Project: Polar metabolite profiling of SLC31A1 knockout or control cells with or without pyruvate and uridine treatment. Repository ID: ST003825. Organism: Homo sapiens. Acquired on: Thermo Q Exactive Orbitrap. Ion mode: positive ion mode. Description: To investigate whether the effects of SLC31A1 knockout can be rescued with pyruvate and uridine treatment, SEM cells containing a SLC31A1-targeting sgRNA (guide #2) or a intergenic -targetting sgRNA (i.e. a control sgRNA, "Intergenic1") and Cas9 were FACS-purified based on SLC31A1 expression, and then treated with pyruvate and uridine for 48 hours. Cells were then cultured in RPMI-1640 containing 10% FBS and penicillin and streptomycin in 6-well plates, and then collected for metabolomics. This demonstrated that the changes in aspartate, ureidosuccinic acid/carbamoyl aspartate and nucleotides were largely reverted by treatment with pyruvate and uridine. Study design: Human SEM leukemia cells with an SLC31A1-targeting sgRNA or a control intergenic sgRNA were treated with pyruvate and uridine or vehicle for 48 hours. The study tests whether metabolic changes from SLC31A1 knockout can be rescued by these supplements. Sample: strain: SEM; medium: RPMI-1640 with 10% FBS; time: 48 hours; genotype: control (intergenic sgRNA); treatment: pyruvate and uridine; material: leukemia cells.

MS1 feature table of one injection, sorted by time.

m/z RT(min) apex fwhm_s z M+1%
988.700 13.59 5.2e4 6 - -
90.094 13.59 4.0e4 20 - -
199.091 13.64 3.8e4 25 - -
154.130 13.64 3.3e4 20 - -
710.358 13.64 3.3e4 26 - -
137.116 13.67 4.1e4 22 - -
393.003 13.70 5.0e4 20 - -
331.028 13.70 3.0e4 19 - -
178.035 13.70 2.6e4 321 - -
366.065 13.72 3.1e5 17 1 15
371.020 13.72 1.6e5 19 1 16
349.039 13.72 8.1e4 20 - -
386.995 13.75 4.9e4 17 - -
412.071 13.75 4.8e4 19 - -
828.251 13.75 3.5e4 20 - -
394.096 13.75 2.9e4 19 - -
432.097 13.77 2.6e4 19 - -
714.638 13.80 8.7e4 9 - -
857.462 13.80 3.3e4 25 - -
779.694 13.83 5.7e4 14 - -
176.092 13.83 3.3e4 180 - -
401.031 13.85 4.4e4 23 - -
779.330 13.85 3.6e4 14 - -
714.971 13.85 3.2e4 29 - -
857.562 13.85 2.9e4 28 - -
714.554 13.88 7.6e4 12 - -
714.721 13.88 6.8e4 25 - -
281.028 13.88 3.7e4 31 - -
70.065 13.93 1.1e5 8 - -
343.026 13.93 7.6e4 15 - -
396.075 13.93 3.1e4 40 - -
560.106 13.95 6.4e4 23 1 28
321.044 13.95 5.6e4 12 - -
179.064 13.95 2.9e4 187 - -
779.876 13.95 2.8e4 31 - -
617.942 13.98 3.0e4 14 - -
102.055 14.01 3.4e5 23 - -
152.047 14.01 1.9e5 498 - -
714.888 14.01 9.1e4 19 - -
714.470 14.01 4.0e4 11 - -
478.081 14.01 2.9e4 34 - -
130.097 14.03 3.8e5 17 1 8
157.108 14.03 7.5e4 25 - -
779.785 14.03 5.3e4 25 - -
175.134 14.03 5.3e4 18 - -
74.023 14.03 4.4e4 20 - -
248.124 14.03 4.1e4 99 - -
237.196 14.03 2.9e4 288 - -
122.084 14.03 2.7e4 17 - -
175.111 14.06 2.9e5 25 - -
70.065 14.06 2.2e5 23 - -
175.058 14.06 1.2e5 17 - -
779.603 14.06 8.9e4 11 - -
185.118 14.06 7.2e4 11 - -
175.106 14.06 6.9e4 22 - -
627.116 14.06 4.3e4 15 - -
185.165 14.06 3.8e4 344 - -
152.071 14.06 3.1e4 342 - -
185.061 14.06 3.1e4 18 - -
857.259 14.06 3.0e4 9 - -
95.060 14.06 2.9e4 40 - -
175.113 14.08 3.0e5 20 - -
219.083 14.08 1.6e5 22 - -
175.109 14.08 1.3e5 20 - -
138.105 14.08 9.3e4 14 - -
857.364 14.08 8.3e4 14 - -
185.120 14.08 7.1e4 26 - -
218.186 14.08 6.7e4 45 - -
779.420 14.08 4.5e4 23 - -
214.180 14.08 4.1e4 126 - -
73.063 14.08 3.6e4 26 - -
207.124 14.08 3.2e4 95 - -
193.134 14.08 2.7e4 313 - -
116.071 14.11 1.3e5 29 - -
253.096 14.11 9.6e4 25 - -
229.091 14.11 5.2e4 18 - -
828.084 14.11 3.2e4 46 - -
87.079 14.11 2.8e4 25 - -
165.051 14.11 2.6e4 268 - -
175.127 14.13 2.5e5 25 - -
175.125 14.13 2.2e5 25 - -
779.511 14.13 6.1e4 14 - -
714.805 14.13 5.9e4 45 - -
175.104 14.13 5.0e4 17 - -
179.090 14.13 4.2e4 18 - -
175.143 14.13 3.5e4 17 - -
235.056 14.13 3.3e4 23 - -
186.133 14.13 2.9e4 17 - -
207.109 14.16 1.3e5 22 - -
175.182 14.16 8.1e4 23 - -
175.131 14.16 6.3e4 25 - -
238.115 14.16 4.5e4 22 - -
213.075 14.16 4.1e4 22 - -
484.092 14.16 3.7e4 22 - -
391.051 14.16 3.6e4 23 - -
175.097 14.16 3.2e4 11 - -
158.081 14.16 2.8e4 262 - -
429.063 14.16 2.6e4 20 - -
75.075 14.18 5.7e4 26 - -
187.131 14.18 5.1e4 22 - -
